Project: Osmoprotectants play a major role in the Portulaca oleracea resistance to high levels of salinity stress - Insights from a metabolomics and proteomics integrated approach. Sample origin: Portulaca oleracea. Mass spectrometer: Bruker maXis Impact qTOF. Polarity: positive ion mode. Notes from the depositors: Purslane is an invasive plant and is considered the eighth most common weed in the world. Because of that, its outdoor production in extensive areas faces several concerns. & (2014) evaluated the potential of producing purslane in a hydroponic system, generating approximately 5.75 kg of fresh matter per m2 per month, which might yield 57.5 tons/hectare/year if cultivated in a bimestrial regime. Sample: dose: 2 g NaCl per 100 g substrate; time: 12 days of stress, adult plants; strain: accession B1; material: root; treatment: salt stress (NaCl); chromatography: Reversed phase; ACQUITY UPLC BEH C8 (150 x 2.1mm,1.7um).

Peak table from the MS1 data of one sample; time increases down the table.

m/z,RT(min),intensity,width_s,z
429.407,0.08,1.4e3,3,-
1574.977,0.08,1.4e3,3,-
748.034,0.08,1.4e3,3,-
434.445,0.08,1.3e3,3,-
532.481,0.08,1.3e3,3,-
948.024,0.08,1.3e3,3,-
1267.047,0.08,1.2e3,4,-
431.424,0.08,1.2e3,3,-
627.605,0.08,1.1e3,3,-
1311.917,0.08,1.1e3,3,-
443.425,0.08,1.0e3,3,-
397.296,0.09,1.4e3,2,-
354.337,0.09,1.4e3,2,-
424.365,0.09,1.4e3,2,-
630.406,0.09,1.2e3,2,-
312.216,0.09,1.1e3,2,-
328.210,0.09,1.1e3,3,-
1293.949,0.09,1.1e3,3,-
379.358,0.09,1.0e3,2,-
526.429,0.09,9.9e2,8,-
352.212,0.09,1.3e3,3,-
322.280,0.09,1.2e3,3,-
387.324,0.09,9.6e2,2,-
302.172,0.10,1.4e3,2,-
582.861,0.10,1.4e3,2,-
487.452,0.10,1.2e3,3,-
400.364,0.11,1.1e3,3,-
586.048,0.11,9.7e2,3,-
628.375,0.11,8.6e2,3,-
1243.970,0.12,7.5e2,3,-
644.010,0.14,1.2e3,4,-
424.896,0.15,1.4e3,25,-
943.992,0.15,8.6e2,13,-
345.142,0.17,9.4e2,6,-
431.241,0.19,7.7e2,17,-
1012.723,0.19,7.2e2,6,-
955.183,0.22,7.4e2,5,-
353.265,0.24,7.9e2,3,-
486.307,0.24,7.4e2,5,-
293.285,0.24,1.1e3,4,-
509.849,0.24,8.2e2,12,-
897.142,0.25,7.2e2,7,-
327.078,0.26,7.5e2,6,-
492.840,0.26,7.0e2,4,-
457.260,0.27,1.4e3,11,-
495.832,0.27,7.9e2,15,-
372.884,0.29,1.0e3,11,-
378.900,0.29,1.2e3,25,-
372.319,0.29,1.1e3,20,-
371.228,0.29,8.8e2,15,-
360.323,0.29,7.3e2,3,-
345.136,0.30,9.7e2,6,-
489.807,0.30,9.5e2,14,-
294.206,0.30,9.1e2,11,-
492.884,0.31,7.5e2,7,-
468.389,0.32,8.3e2,19,-
758.886,0.33,8.1e2,6,-
441.298,0.34,1.3e3,22,-
486.306,0.34,9.0e2,2,-
308.194,0.34,8.1e2,5,-
300.895,0.36,1.2e3,19,-
482.406,0.36,9.8e2,24,-
306.894,0.36,8.9e2,18,-
299.160,0.36,7.9e2,3,-
377.326,0.37,8.0e2,5,-
393.296,0.38,1.1e3,32,-
722.515,0.38,7.0e2,3,-
954.680,0.39,9.5e2,2,-
512.416,0.42,9.4e2,6,-
353.266,0.42,8.8e2,8,-
473.829,0.43,1.2e3,27,-
604.837,0.43,7.5e2,4,-
453.785,0.44,1.3e3,6,-
570.386,0.44,8.4e2,12,-
373.933,0.45,1.0e3,17,-
470.333,0.46,1.1e3,47,-
468.389,0.46,8.3e2,19,-
490.859,0.48,8.7e2,17,-
360.323,0.49,8.6e2,16,-
372.883,0.49,9.3e2,11,-
739.538,0.50,8.8e2,8,-
897.143,0.50,8.3e2,4,-
486.306,0.51,9.5e2,23,-
295.921,0.52,1.0e3,14,-
780.553,0.52,7.6e2,3,-
354.284,0.53,7.3e2,4,-
506.850,0.53,9.2e2,6,-
363.311,0.53,7.5e2,3,-
294.878,0.55,9.3e2,6,-
809.578,0.55,7.6e2,3,-
323.332,0.55,7.4e2,2,-
299.873,0.56,1.2e3,37,-
339.346,0.56,1.1e3,17,-
490.860,0.57,9.0e2,7,-
362.866,0.57,8.8e2,25,-
896.640,0.57,7.3e2,4,-
353.266,0.58,8.8e2,5,-
406.330,0.58,7.9e2,11,-
438.378,0.59,9.0e2,6,-
739.204,0.63,7.7e2,3,-
367.113,0.63,7.4e2,8,-
289.250,0.63,7.2e2,3,-
461.365,0.64,7.7e2,4,-
489.806,0.66,9.5e2,7,-
372.320,0.66,9.4e2,16,-
495.832,0.66,8.4e2,10,-
306.894,0.68,8.0e2,8,-
359.316,0.68,8.0e2,4,-
339.347,0.69,9.6e2,6,-
294.878,0.69,7.3e2,3,-
1222.995,0.71,1.2e3,23,-
758.885,0.71,8.2e2,7,-
739.538,0.71,7.4e2,10,-
430.913,0.72,1.2e3,20,-
378.900,0.72,1.0e3,18,-
287.235,0.73,9.1e2,12,-
345.145,0.75,8.5e2,4,-
431.240,0.76,1.1e3,5,-
780.557,0.76,8.0e2,21,-
308.195,0.76,7.2e2,3,-
897.143,0.76,7.0e2,4,-
300.897,0.78,1.2e3,17,-
295.920,0.78,8.8e2,10,-
372.885,0.78,8.1e2,10,-
587.358,0.79,8.5e2,10,-
307.300,0.79,7.7e2,8,-
781.061,0.79,7.6e2,2,-
300.931,0.79,7.1e2,4,-
468.390,0.82,8.4e2,6,-
868.121,0.82,8.3e2,3,-
943.992,0.83,8.2e2,2,-
353.267,0.83,8.2e2,16,-
440.871,0.83,1.1e3,6,-
397.272,0.83,8.0e2,3,-
896.645,0.84,9.2e2,6,-
490.861,0.85,1.1e3,11,-
373.934,0.85,9.9e2,16,-
308.192,0.85,7.2e2,4,-
489.808,0.86,1.1e3,7,-
345.136,0.86,8.8e2,6,-
778.234,0.88,7.6e2,9,-
781.059,0.89,9.0e2,4,-
415.274,0.89,8.1e2,6,-
452.170,0.90,1.4e3,3,-
324.153,0.90,8.0e2,5,-
406.330,0.90,7.5e2,5,-
495.833,0.91,1.1e3,23,-
406.166,0.91,1.1e3,4,-
315.136,0.91,1.0e3,2,-
406.130,0.91,8.6e2,2,-
467.154,0.92,1.3e3,2,-
506.214,0.92,1.3e3,3,-
575.173,0.92,1.1e3,2,-
657.246,0.92,1.1e3,2,-
422.125,0.92,1.1e3,2,-
694.246,0.92,1.0e3,3,-
484.155,0.92,9.3e2,8,-
492.840,0.92,8.7e2,15,-
680.225,0.92,8.2e2,3,-
661.196,0.92,8.1e2,3,-
362.159,0.92,7.4e2,3,-
350.118,0.93,1.4e3,6,-
376.043,0.93,1.3e3,3,-
423.064,0.93,1.2e3,3,-
576.180,0.93,1.0e3,2,-
524.141,0.93,9.7e2,2,-
677.246,0.93,9.6e2,3,-
360.180,0.93,8.6e2,3,-
562.202,0.93,1.4e3,3,-
545.199,0.93,1.3e3,3,-
523.864,0.93,1.2e3,59,-
447.158,0.93,1.1e3,7,-
561.174,0.93,1.1e3,4,-
637.190,0.93,1.0e3,2,-
346.131,0.93,1.0e3,2,-
502.162,0.94,1.3e3,7,-
509.850,0.94,1.2e3,32,-
623.237,0.94,1.0e3,4,-
955.187,0.94,9.6e2,6,-
506.205,0.95,1.4e3,3,-
395.076,0.95,1.4e3,2,-
289.092,0.95,1.3e3,6,-
337.088,0.95,1.3e3,5,-
578.183,0.95,1.3e3,2,-
681.221,0.95,1.3e3,3,-
417.153,0.95,1.1e3,5,-
693.224,0.95,1.1e3,4,-
462.191,0.95,1.1e3,2,-
522.131,0.95,8.4e2,5,-
506.855,0.95,7.6e2,7,-
711.253,0.95,7.5e2,2,-
362.159,0.95,7.4e2,3,-
493.166,0.95,7.4e2,2,-
607.214,0.96,1.4e3,4,-
546.155,0.96,1.4e3,4,-
385.091,0.96,1.2e3,3,-
655.264,0.96,1.2e3,3,-
353.065,0.96,1.2e3,2,-
373.129,0.96,1.1e3,4,-
471.174,0.96,1.0e3,2,-
305.018,0.96,1.0e3,2,-
354.121,0.96,9.7e2,2,-
477.117,0.96,9.6e2,3,-
528.184,0.96,9.2e2,2,-
375.146,0.96,8.2e2,5,-
415.135,0.97,1.2e3,4,-
486.307,0.97,1.1e3,8,-
309.124,0.97,1.1e3,4,-
469.163,0.97,1.0e3,7,-
300.088,0.97,1.0e3,3,-
354.285,0.97,8.6e2,3,-
389.123,0.97,8.2e2,3,-
560.177,0.97,7.8e2,4,-
563.208,0.97,7.1e2,2,-
459.141,0.98,1.3e3,3,-
354.094,0.98,9.4e2,3,-
623.191,0.98,8.1e2,2,-
868.121,0.98,7.9e2,9,-
470.169,0.98,7.6e2,4,-
443.166,0.98,1.2e3,4,-
349.117,0.98,1.2e3,4,-
483.166,0.98,8.5e2,3,-
371.123,0.99,1.4e3,4,-
322.916,0.99,1.3e3,13,-
391.071,0.99,1.2e3,2,-
476.306,0.99,9.1e2,5,-
321.088,1.00,1.3e3,4,-
441.153,1.00,1.3e3,3,-
401.159,1.00,1.1e3,4,-
432.282,1.00,1.1e3,6,-
380.146,1.00,1.0e3,2,-
319.034,1.00,9.9e2,3,-
311.103,1.00,8.4e2,6,-
353.155,1.00,7.8e2,2,-
371.227,1.01,1.0e3,16,-
328.155,1.01,1.0e3,3,-
304.901,1.01,9.6e2,5,-
397.272,1.01,9.0e2,8,-
446.018,1.02,9.8e2,2,-
332.113,1.02,8.1e2,6,-
352.957,1.02,7.4e2,2,-
433.331,1.02,7.3e2,4,-
340.102,1.03,1.4e3,5,-
471.795,1.03,1.2e3,2,-
722.515,1.03,7.3e2,3,-
375.096,1.03,8.5e2,4,-
351.216,1.04,1.1e3,6,-
309.124,1.04,9.8e2,2,-
372.320,1.05,9.8e2,7,-
925.660,1.05,8.4e2,6,-
489.808,1.06,8.8e2,4,-
809.580,1.06,8.5e2,6,2
333.050,1.06,7.6e2,5,-
752.039,1.06,7.4e2,12,-
308.194,1.06,7.0e2,9,-
314.102,1.07,1.4e3,27,-
758.883,1.07,9.2e2,8,-
330.175,1.07,8.6e2,10,-
418.129,1.07,8.4e2,10,-
700.842,1.08,7.6e2,4,-
291.195,1.08,1.3e3,6,-
349.198,1.08,9.6e2,4,-
397.269,1.08,8.2e2,2,-
378.903,1.09,8.0e2,4,-
339.348,1.09,7.5e2,4,-
354.285,1.10,7.8e2,4,-
357.149,1.11,1.3e3,5,-
324.153,1.11,8.7e2,5,-
722.514,1.11,7.3e2,4,-
780.557,1.11,7.0e2,10,-
471.796,1.12,1.3e3,33,-
335.166,1.12,1.3e3,2,-
353.267,1.12,1.1e3,7,-
486.307,1.12,1.0e3,11,-
983.701,1.12,7.2e2,8,-
897.141,1.13,7.3e2,9,-
926.161,1.14,7.3e2,9,-
371.163,1.15,1.3e3,3,-
431.241,1.15,1.3e3,31,-
294.213,1.16,1.4e3,4,-
343.297,1.16,1.0e3,4,-
333.204,1.16,9.6e2,4,-
297.243,1.16,8.4e2,5,-
349.184,1.17,9.6e2,4,-
839.100,1.17,7.6e2,16,-
354.283,1.17,7.3e2,10,-
424.364,1.18,1.2e3,7,-
440.872,1.18,1.1e3,14,-
512.416,1.18,9.8e2,6,-
797.912,1.18,7.7e2,5,-
371.227,1.19,8.8e2,5,-
339.346,1.20,8.8e2,10,-
468.390,1.21,1.1e3,14,-
306.894,1.21,9.4e2,11,-
304.145,1.22,1.1e3,3,-
489.808,1.22,9.5e2,4,-
816.928,1.22,7.3e2,6,-
506.852,1.23,9.3e2,4,-
359.316,1.23,8.2e2,7,-
296.258,1.23,1.0e3,2,-
925.663,1.23,9.6e2,10,-
739.536,1.23,8.5e2,15,-
838.599,1.24,9.4e2,20,-
406.328,1.24,9.1e2,6,-
324.153,1.24,8.6e2,4,-
309.241,1.25,1.2e3,5,-
674.463,1.25,1.1e3,4,-
295.226,1.26,1.4e3,7,-
397.271,1.26,9.0e2,3,-
664.466,1.26,7.4e2,6,-
452.394,1.26,7.3e2,6,-
295.921,1.27,8.5e2,10,-
461.363,1.27,7.5e2,16,-
897.143,1.27,7.0e2,5,-
867.620,1.28,8.9e2,9,-
378.901,1.28,8.9e2,8,-
331.922,1.28,7.6e2,4,-
345.139,1.28,8.4e2,8,-
526.430,1.28,8.2e2,5,-
430.912,1.29,9.5e2,18,-
315.158,1.29,8.4e2,12,-
372.886,1.30,1.2e3,28,-
723.014,1.30,8.7e2,4,-
329.005,1.31,1.3e3,47,-
360.324,1.32,9.1e2,9,-
720.189,1.32,8.6e2,5,-
489.808,1.33,9.4e2,3,-
308.193,1.33,7.4e2,4,-
345.144,1.33,9.6e2,5,-
520.338,1.35,1.4e3,8,-
509.850,1.35,9.1e2,14,-
839.102,1.35,7.6e2,4,-
663.455,1.36,7.8e2,12,-
297.243,1.37,1.2e3,9,-
311.893,1.37,9.3e2,3,-
722.514,1.38,1.0e3,9,-
700.844,1.38,7.1e2,6,-
506.853,1.39,1.3e3,5,-
512.415,1.39,7.1e2,4,-
312.363,1.40,9.9e2,4,-
758.884,1.41,8.7e2,8,-
496.341,1.42,1.2e3,5,-
984.204,1.42,7.3e2,4,-
352.322,1.43,1.3e3,5,-
681.494,1.43,9.5e2,12,-
372.320,1.43,9.4e2,41,-
345.144,1.43,7.5e2,3,-
489.807,1.43,7.5e2,5,-
642.467,1.43,7.2e2,4,-
436.278,1.44,9.2e2,10,-
300.895,1.45,7.9e2,22,-
867.621,1.45,7.3e2,7,-
780.555,1.46,9.1e2,4,-
311.894,1.46,8.9e2,4,-
490.860,1.47,1.1e3,69,-
954.685,1.47,8.4e2,5,-
661.814,1.47,7.5e2,9,-
526.431,1.48,1.2e3,10,-
477.822,1.48,7.3e2,5,-
377.268,1.48,1.3e3,6,-
389.909,1.48,7.6e2,5,-
483.382,1.49,1.1e3,5,-
468.390,1.49,1.0e3,20,-
337.308,1.49,1.0e3,4,-
642.804,1.49,8.4e2,3,-
345.135,1.49,7.8e2,4,-
421.350,1.50,7.8e2,6,-
373.934,1.51,1.0e3,27,-
510.355,1.51,1.0e3,9,-
1013.227,1.51,7.1e2,3,-
809.578,1.52,8.2e2,9,-
362.867,1.52,7.0e2,5,-
299.874,1.53,1.2e3,31,-
926.162,1.53,8.7e2,16,-
315.158,1.53,1.2e3,2,-
492.842,1.53,8.4e2,6,-
1012.723,1.55,8.1e2,4,-
363.311,1.55,7.6e2,7,-
458.266,1.55,7.2e2,3,-
604.530,1.56,1.0e3,5,-
897.142,1.56,9.2e2,19,-
720.192,1.56,8.9e2,5,-
518.369,1.57,1.0e3,4,-
377.326,1.58,8.0e2,13,-
369.241,1.58,1.3e3,4,-
300.895,1.60,1.1e3,6,-
345.139,1.60,9.0e2,7,-
415.273,1.60,8.7e2,6,-
984.205,1.60,7.3e2,4,-
708.519,1.62,1.0e3,14,-
461.419,1.62,1.0e3,5,-
661.813,1.63,8.8e2,3,-
295.921,1.63,1.1e3,14,-
838.598,1.63,1.0e3,11,-
954.685,1.63,8.0e2,3,2
700.843,1.63,7.5e2,7,-
306.894,1.64,9.5e2,18,-
315.156,1.64,7.9e2,10,-
395.254,1.65,7.9e2,4,-
722.530,1.66,1.3e3,5,-
